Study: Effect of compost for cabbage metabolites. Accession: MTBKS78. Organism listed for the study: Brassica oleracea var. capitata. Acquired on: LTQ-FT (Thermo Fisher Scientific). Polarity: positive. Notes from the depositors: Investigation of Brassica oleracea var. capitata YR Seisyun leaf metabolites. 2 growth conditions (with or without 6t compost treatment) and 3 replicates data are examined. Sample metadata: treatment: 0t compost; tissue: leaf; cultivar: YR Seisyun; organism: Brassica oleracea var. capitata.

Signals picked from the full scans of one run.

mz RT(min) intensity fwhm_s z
316.211 17.42 1.5e4 5 -
308.000 17.42 1.3e4 35 -
143.118 17.42 8.5e3 26 -
470.356 17.45 1.9e4 20 -
224.185 17.45 1.9e4 24 -
378.039 17.48 3.5e4 26 -
1147.757 17.48 9.9e3 7 -
1104.704 17.48 8.7e3 24 -
351.164 17.51 2.0e4 8 -
382.029 17.51 1.6e4 25 -
420.149 17.54 2.3e4 10 -
549.181 17.54 1.2e4 8 -
309.997 17.54 1.1e4 15 -
318.118 17.57 1.5e4 8 -
1125.683 17.62 1.6e4 32 -
198.185 17.62 1.3e4 27 -
382.029 17.65 1.8e4 13 -
434.200 17.67 3.7e4 9 -
374.144 17.67 3.3e4 7 -
319.149 17.67 1.9e4 8 -
319.144 17.67 1.3e4 7 -
559.362 17.67 1.0e4 53 -
224.185 17.73 1.7e4 35 -
399.155 17.73 9.8e3 9 -
876.259 17.73 8.9e3 13 -
811.903 17.76 1.2e4 12 -
607.264 17.76 1.1e4 52 -
188.016 17.79 1.9e4 53 -
249.206 17.79 1.5e4 17 -
198.185 17.79 1.1e4 29 -
391.284 17.79 9.7e3 21 -
469.353 17.84 4.3e4 37 -
189.018 17.84 9.5e3 71 -
117.590 17.84 9.0e3 37 -
381.035 17.87 2.6e4 43 -
188.020 17.87 1.4e4 14 -
812.418 17.87 1.2e4 17 -
1121.730 17.90 1.0e4 40 -
470.356 17.93 2.5e4 34 -
453.143 17.93 1.6e4 11 -
531.170 17.93 1.3e4 14 -
324.206 17.93 1.0e4 33 -
382.029 17.96 1.6e4 29 -
294.263 17.96 1.2e4 18 -
304.636 17.96 8.3e3 66 -
1146.752 17.99 2.0e4 32 -
304.634 17.99 1.5e4 125 -
195.087 17.99 1.0e4 23 -
249.206 18.02 1.7e4 30 -
381.035 18.06 2.3e4 12 -
407.105 18.13 4.6e4 9 -
235.176 18.13 4.6e4 50 1
1147.756 18.13 2.0e4 29 -
1118.646 18.13 1.5e4 63 -
309.997 18.13 8.9e3 21 -
469.353 18.16 4.5e4 25 -
381.035 18.16 2.5e4 23 -
405.447 18.18 9.0e3 78 -
266.232 18.21 4.5e4 147 -
193.023 18.21 1.5e4 7 -
142.097 18.21 9.6e3 22 -
308.000 18.24 1.2e4 24 -
117.590 18.28 9.8e3 19 -
495.114 18.30 1.4e4 65 -
356.131 18.30 1.1e4 10 -
339.111 18.33 4.7e4 12 -
694.233 18.33 4.3e4 10 1
947.381 18.33 3.5e4 9 1
298.074 18.33 1.8e4 9 -
169.553 18.33 1.3e4 8 -
379.043 18.33 8.6e3 20 -
979.965 18.35 1.7e4 8 -
294.264 18.35 1.0e4 28 -
480.058 18.35 9.7e3 11 -
169.552 18.38 1.5e4 13 -
409.070 18.38 1.1e4 10 -
812.418 18.38 9.3e3 10 -
493.117 18.40 1.5e4 19 -
189.017 18.40 1.2e4 20 -
839.260 18.43 2.1e4 8 -
188.019 18.43 1.7e4 38 -
979.465 18.43 1.5e4 15 -
159.076 18.45 2.3e4 8 -
249.206 18.45 1.6e4 7 -
159.078 18.45 1.5e4 8 -
324.207 18.45 1.3e4 42 -
811.439 18.45 1.0e4 13 -
189.018 18.52 1.0e4 31 -
406.160 18.54 2.4e4 33 -
355.099 18.54 2.1e4 17 -
818.913 18.54 2.0e4 36 -
356.105 18.54 1.8e4 11 -
355.094 18.54 1.5e4 8 -
1140.655 18.54 1.2e4 18 -
387.128 18.56 3.5e4 13 -
381.035 18.56 2.8e4 10 -
380.036 18.56 1.2e4 55 -
391.284 18.56 1.0e4 22 -
700.249 18.59 3.9e4 7 1
388.254 18.59 2.8e4 7 -
683.254 18.59 2.4e4 7 -
382.029 18.62 2.0e4 24 -
249.206 18.65 1.7e4 13 -
294.263 18.65 9.3e3 23 -
248.050 18.68 1.0e4 8 -
607.264 18.68 9.8e3 21 -
1087.351 18.73 3.9e4 12 1
991.203 18.73 3.8e4 8 -
199.561 18.73 1.7e4 8 -
199.558 18.73 1.7e4 10 -
1049.451 18.73 1.4e4 8 -
248.053 18.73 1.4e4 8 -
479.064 18.73 1.3e4 10 -
309.997 18.73 1.2e4 33 -
248.048 18.73 1.1e4 8 -
199.560 18.73 8.9e3 10 -
399.127 18.76 3.7e4 12 -
574.024 18.76 1.8e4 8 -
399.131 18.76 1.6e4 8 -
479.072 18.76 1.1e4 11 -
198.185 18.79 1.1e4 23 -
381.035 18.82 2.5e4 14 -
382.029 18.82 2.2e4 10 -
610.273 18.82 1.9e4 43 -
1104.704 18.82 1.1e4 43 -
266.232 18.85 4.6e4 127 -
540.612 18.85 4.4e4 117 -
457.126 18.85 4.0e4 8 -
1147.757 18.85 1.5e4 17 1
378.039 18.88 3.6e4 121 -
308.000 18.88 1.5e4 34 -
811.902 18.88 1.2e4 10 -
294.263 18.88 9.6e3 12 -
382.029 18.92 2.3e4 42 -
369.109 18.92 1.9e4 10 -
117.590 18.92 1.0e4 56 -
195.087 18.92 9.5e3 64 -
369.114 18.95 2.3e4 12 -
457.114 18.95 1.2e4 10 -
189.018 18.95 9.9e3 41 -
199.029 18.95 9.4e3 52 -
387.118 18.98 1.1e4 12 -
224.185 19.04 1.6e4 7 -
304.636 19.04 1.1e4 45 -
223.525 19.04 1.0e4 44 -
469.353 19.07 4.1e4 23 -
358.095 19.07 3.3e4 10 -
332.164 19.07 1.3e4 10 -
1119.650 19.07 1.2e4 102 -
309.997 19.07 1.0e4 8 -
381.035 19.10 2.8e4 32 -
1146.752 19.17 2.1e4 33 -
904.286 19.17 1.6e4 7 -
570.217 19.26 3.7e4 12 -
387.128 19.29 2.8e4 14 -
309.997 19.29 1.0e4 24 -
457.091 19.32 2.1e4 8 -
773.249 19.37 3.6e4 8 -
1003.474 19.37 3.1e4 10 2
995.401 19.37 2.8e4 10 -
278.053 19.37 2.3e4 6 -
790.237 19.37 2.0e4 10 -
493.116 19.37 1.7e4 44 -
495.113 19.37 1.6e4 29 -
409.110 19.37 1.6e4 10 -
225.074 19.37 1.4e4 12 -
1118.764 19.40 9.2e3 74 -
404.226 19.43 3.2e4 5 -
374.144 19.43 2.9e4 7 -
515.223 19.46 2.2e4 5 -
249.206 19.46 1.5e4 23 -
612.289 19.46 1.1e4 21 -
387.197 19.49 4.5e4 9 -
387.191 19.49 3.6e4 9 -
294.263 19.49 1.2e4 37 -
223.523 19.49 8.3e3 23 -
308.000 19.52 1.3e4 28 -
369.117 19.52 1.1e4 18 -
223.521 19.52 8.8e3 16 -
381.035 19.54 2.4e4 12 -
382.029 19.54 1.8e4 17 -
224.185 19.59 2.0e4 23 -
142.097 19.59 1.1e4 8 -
904.307 19.62 3.7e4 8 -
1121.728 19.62 1.1e4 48 -
117.589 19.62 9.7e3 72 -
405.202 19.65 1.0e4 30 -
189.017 19.74 1.2e4 47 -
387.128 19.77 2.6e4 8 -
476.306 19.77 2.0e4 10 -
1495.783 19.77 1.7e4 84 -
322.089 19.81 2.0e4 15 -
339.111 19.81 9.8e3 10 -
189.018 19.81 9.7e3 13 -
207.159 19.81 9.3e3 27 -
339.118 19.84 4.6e4 13 -
930.365 19.84 3.4e4 15 1
381.035 19.84 2.2e4 17 -
382.029 19.84 2.1e4 8 -
322.085 19.84 1.3e4 10 -
391.283 19.84 9.7e3 29 -
199.029 19.84 9.1e3 33 -
223.520 19.84 8.5e3 30 -
188.016 19.93 1.9e4 129 -
198.185 19.93 1.0e4 22 -
267.236 19.96 8.8e3 35 -
379.034 19.99 1.5e4 138 -
189.017 19.99 1.3e4 12 -
380.036 19.99 1.2e4 63 -
142.097 19.99 1.0e4 22 -
1118.764 19.99 8.5e3 15 -
224.185 20.04 1.6e4 15 -
309.997 20.07 1.4e4 37 -
612.288 20.07 8.7e3 12 -
382.029 20.10 2.1e4 15 -
541.280 20.13 1.4e4 33 -
812.418 20.13 1.4e4 61 -
324.207 20.13 1.2e4 63 -
249.206 20.16 1.7e4 24 -
339.105 20.19 1.5e4 10 -
308.000 20.22 1.5e4 65 -
811.901 20.22 9.3e3 28 -
811.438 20.22 9.0e3 19 -
304.645 20.27 9.1e3 51 -
117.590 20.27 8.9e3 31 -
195.087 20.27 8.9e3 29 -
382.029 20.30 2.1e4 23 -
391.284 20.30 1.0e4 23 -
405.455 20.30 9.4e3 18 -
610.295 20.33 9.9e3 17 -
1118.763 20.33 8.6e3 80 -
341.132 20.39 2.6e4 10 -
189.015 20.39 1.3e4 53 -
188.020 20.42 1.3e4 12 -
455.105 20.45 3.1e4 13 -
369.118 20.45 3.0e4 8 -
531.170 20.45 2.3e4 8 -
772.250 20.45 2.2e4 6 -
772.228 20.45 1.8e4 8 -
142.097 20.45 1.1e4 15 -
223.512 20.45 9.3e3 13 -
223.515 20.45 8.8e3 42 -
251.083 20.49 3.7e4 9 -
251.080 20.49 2.2e4 8 -
455.095 20.52 2.0e4 9 -
198.185 20.52 1.1e4 26 -
1102.621 20.52 1.1e4 55 -
834.406 20.52 9.9e3 19 -
399.122 20.54 3.3e4 8 -
496.105 20.54 2.7e4 8 -
541.280 20.54 1.5e4 30 -
382.028 20.57 2.1e4 11 -
381.035 20.60 2.5e4 28 -
117.590 20.60 1.2e4 68 -
354.118 20.60 9.7e3 18 -
654.259 20.63 3.1e4 10 -
475.180 20.63 2.9e4 6 -
249.206 20.63 1.6e4 26 -
380.041 20.66 1.0e4 169 -
812.418 20.71 1.6e4 35 -
810.452 20.71 1.1e4 113 -
188.019 20.73 2.0e4 151 -
369.117 20.73 1.6e4 7 -
510.111 20.73 1.5e4 15 -
189.018 20.73 1.1e4 21 -
418.018 20.76 4.6e4 9 -
418.011 20.76 4.4e4 8 -
249.206 20.76 1.5e4 7 -
304.636 20.76 8.6e3 38 -
195.088 20.79 9.9e3 27 -
188.020 20.79 9.2e3 13 -
811.879 20.79 8.4e3 21 -
224.185 20.82 2.5e4 45 -
382.029 20.82 2.3e4 8 -
309.997 20.82 1.3e4 27 -
199.029 20.82 1.2e4 11 -
381.035 20.87 2.7e4 22 -
249.206 20.87 1.7e4 22 -
612.289 20.92 1.3e4 48 -
612.207 20.95 2.4e4 63 -
308.112 20.95 2.2e4 5 -
224.185 20.95 1.9e4 51 -
223.519 20.95 1.3e4 19 -
189.018 20.95 1.1e4 38 -
382.029 20.97 2.1e4 11 -
325.138 20.97 2.1e4 5 -
1140.654 20.97 1.6e4 11 -
575.196 21.00 2.5e4 6 -
218.575 21.00 2.3e4 6 -
218.571 21.00 2.1e4 6 -
1000.432 21.00 2.0e4 6 -
218.572 21.00 1.6e4 8 -
142.097 21.00 1.2e4 22 -
609.237 21.00 9.8e3 10 -
308.113 21.03 4.6e4 6 -
916.386 21.03 2.1e4 8 -
839.216 21.08 2.8e4 9 -
202.089 21.08 2.8e4 8 -
608.384 21.08 1.8e4 8 -
1110.364 21.11 4.8e4 8 1
869.252 21.11 3.0e4 8 -
869.223 21.11 2.4e4 8 -
610.273 21.11 2.0e4 42 -
188.016 21.11 1.8e4 20 -
369.118 21.16 3.5e4 9 -
304.646 21.16 1.1e4 13 -
380.022 21.18 2.1e4 421 -
304.641 21.18 1.9e4 330 -
188.019 21.18 1.9e4 28 -
202.087 21.18 1.5e4 11 -
199.029 21.18 1.2e4 14 -
610.295 21.18 1.1e4 17 -
382.029 21.21 2.3e4 21 -
381.035 21.24 2.7e4 15 -
249.206 21.30 1.3e4 11 -
469.347 21.30 1.1e4 41 -
223.517 21.33 1.1e4 13 -
117.590 21.37 1.1e4 14 -
239.212 21.37 8.5e3 12 -
541.280 21.40 2.1e4 33 -
188.016 21.40 1.9e4 21 -
377.032 21.43 1.4e4 46 -
446.291 21.52 2.2e4 12 -
382.029 21.52 2.0e4 13 -
142.097 21.52 1.0e4 35 -
540.946 21.55 4.4e4 154 -
726.359 21.55 2.0e4 61 -
212.115 21.55 8.5e3 11 -
348.164 21.63 2.8e4 10 -
988.293 21.63 2.5e4 13 -
348.158 21.63 1.7e4 7 -
224.185 21.63 1.7e4 11 -
309.997 21.63 1.3e4 40 -
559.362 21.66 1.1e4 179 -
1147.754 21.68 1.8e4 37 -
382.029 21.68 1.6e4 7 -
249.206 21.68 1.5e4 29 -
117.589 21.68 1.1e4 165 -
188.020 21.71 1.6e4 10 -
195.087 21.71 1.2e4 68 -
609.235 21.71 9.1e3 25 -
818.913 21.74 1.8e4 120 -
391.284 21.74 1.0e4 13 -
610.304 21.77 1.0e4 50 -
304.646 21.77 8.7e3 37 -
812.418 21.82 1.6e4 40 -
551.853 21.82 1.5e4 19 -
1104.703 21.85 8.6e3 31 -
266.232 21.88 4.7e4 27 -
810.436 21.88 1.6e4 49 1
811.901 21.91 1.1e4 38 -
1119.649 22.00 1.3e4 47 -
142.097 22.00 1.2e4 24 -
309.997 22.00 9.7e3 21 -
611.276 22.00 9.4e3 25 -
541.280 22.08 1.8e4 27 -
377.033 22.08 1.3e4 20 -
294.264 22.08 1.0e4 10 -
405.201 22.08 9.1e3 29 -
308.000 22.11 1.7e4 35 -
189.016 22.11 1.1e4 24 -
612.289 22.11 9.3e3 39 -
224.185 22.14 2.0e4 55 -
819.414 22.14 1.0e4 45 -
205.046 22.17 2.2e4 9 -
1139.650 22.19 2.1e4 30 -
198.185 22.19 1.2e4 36 -
811.918 22.22 4.5e4 215 -
327.032 22.22 4.1e4 7 -
164.019 22.22 3.7e4 12 -
189.017 22.22 1.2e4 57 -
540.604 22.22 1.1e4 19 -
223.512 22.22 1.1e4 16 -
205.046 22.26 4.3e4 11 -
164.018 22.26 3.5e4 12 -
309.997 22.29 1.4e4 15 -
381.035 22.32 2.7e4 58 -
320.112 22.32 1.9e4 8 -
249.206 22.37 1.7e4 19 -
223.514 22.40 1.1e4 8 -
938.328 22.43 4.1e4 8 -
812.419 22.43 1.3e4 30 -
610.304 22.43 8.6e3 35 -
188.016 22.48 2.0e4 140 -
697.203 22.48 1.1e4 10 -
1101.734 22.48 9.2e3 17 -
382.029 22.51 2.4e4 45 -
249.206 22.51 1.8e4 50 -
304.645 22.51 9.3e3 19 -
818.411 22.54 2.5e4 35 -
559.362 22.54 8.9e3 26 -
142.097 22.57 8.4e3 21 -
1121.730 22.60 1.3e4 46 -
811.901 22.60 1.1e4 15 -
493.116 22.65 1.7e4 33 -
308.000 22.65 1.3e4 84 -
198.185 22.65 1.1e4 12 -
833.517 22.65 8.8e3 12 -
248.066 22.70 2.2e4 7 -
248.061 22.70 2.1e4 7 -
